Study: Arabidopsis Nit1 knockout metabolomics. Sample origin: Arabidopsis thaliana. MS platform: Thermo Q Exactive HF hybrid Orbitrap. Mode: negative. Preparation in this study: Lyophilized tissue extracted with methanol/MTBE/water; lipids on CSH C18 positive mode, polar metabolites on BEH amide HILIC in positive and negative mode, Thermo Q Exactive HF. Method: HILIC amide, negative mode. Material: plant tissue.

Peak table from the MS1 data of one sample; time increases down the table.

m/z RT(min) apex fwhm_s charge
299.008 3.80 6.1e5 6 1
191.958 3.80 4.1e5 8 -
207.932 3.80 3.9e5 9 -
224.056 3.80 3.7e5 8 -
209.066 3.80 3.7e5 40 -
236.951 3.80 2.9e5 5 -
252.925 3.80 2.9e5 5 -
163.060 3.80 2.9e5 46 -
493.103 3.80 2.8e5 6 1
115.002 3.83 4.7e5 2 -
493.175 3.84 9.3e5 6 1
309.119 3.85 7.9e5 8 1
118.021 3.85 7.9e5 2 -
73.028 3.86 7.7e5 2 -
128.009 3.87 8.0e5 3 -
122.024 3.87 7.9e5 5 1
99.008 3.88 2.1e6 3 -
147.065 3.89 1.9e6 15 -
132.867 3.89 9.3e5 7 -
117.012 3.90 3.7e5 7 -
448.183 3.91 1.6e6 9 1
119.022 3.91 1.1e6 5 1
153.868 3.91 3.3e5 12 -
128.931 3.91 3.3e5 9 -
129.018 3.94 8.6e5 5 -
235.918 3.94 3.4e5 7 -
99.008 3.95 3.7e6 5 1
72.992 3.95 3.5e6 6 -
100.003 3.95 2.2e6 5 -
394.099 3.95 6.9e5 8 1
309.047 3.95 6.6e5 7 1
273.002 3.95 5.9e5 5 1
279.858 3.95 5.7e5 7 -
277.861 3.95 5.2e5 6 -
257.028 3.95 4.8e5 5 -
421.164 3.95 4.6e5 7 -
201.996 3.95 4.6e5 8 -
149.045 3.95 4.0e5 9 -
205.017 3.95 3.7e5 25 -
147.065 3.96 2.1e6 4 -
377.109 3.96 1.5e6 15 1
189.076 3.96 7.3e5 6 1
231.931 3.96 6.7e5 45 -
216.944 3.96 6.4e5 6 -
217.970 3.96 3.8e5 8 -
464.178 3.96 3.7e5 8 1
450.162 3.96 3.6e5 8 -
367.080 3.96 3.5e5 5 -
388.089 3.96 3.2e5 6 1
91.002 3.97 1.9e6 5 -
122.975 3.97 1.7e6 3 -
240.036 3.99 5.6e5 8 1
89.023 4.00 3.4e6 14 -
72.992 4.00 2.8e6 4 -
100.003 4.00 1.8e6 2 -
213.017 4.00 6.1e5 7 -
167.045 4.00 4.8e5 7 1
243.064 4.00 4.8e5 7 -
115.920 4.00 4.2e5 19 -
257.819 4.01 2.9e5 18 -
100.003 4.02 1.6e6 6 -
118.022 4.02 1.3e6 3 -
133.050 4.04 6.5e5 5 -
112.986 4.04 3.6e5 2 -
181.071 4.05 1.5e6 5 1
144.922 4.05 4.5e5 3 -
145.050 4.05 2.9e5 9 -
145.013 4.05 2.8e5 14 -
347.099 4.07 3.9e6 13 1
147.065 4.07 3.1e6 14 1
322.093 4.07 2.7e6 7 1
129.018 4.07 1.2e6 7 -
226.108 4.07 8.2e5 21 1
364.089 4.07 8.0e5 13 -
385.089 4.07 6.9e5 5 1
337.070 4.07 4.9e5 13 -
111.008 4.07 4.3e5 30 -
255.822 4.07 3.5e5 12 -
339.067 4.07 3.4e5 10 -
342.083 4.07 3.1e5 8 -
301.093 4.09 2.8e5 12 -
144.922 4.09 3.8e5 29 -
100.932 4.12 1.4e6 5 -
115.003 4.12 9.0e5 3 -
85.028 4.12 3.1e5 32 -
350.037 4.13 1.4e6 9 -
335.073 4.13 1.3e6 5 1
133.050 4.13 1.2e6 14 1
387.166 4.13 1.0e6 8 1
308.055 4.13 8.9e5 7 1
189.857 4.13 8.4e5 45 -
110.024 4.13 6.0e5 3 1
186.113 4.13 4.6e5 17 -
100.003 4.14 1.6e6 4 -
187.860 4.14 1.3e6 44 -
71.013 4.14 4.7e5 37 -
116.927 4.14 3.9e5 15 -
318.083 4.14 3.0e5 7 1
112.984 4.15 4.5e5 13 -
72.992 4.16 2.0e6 5 -
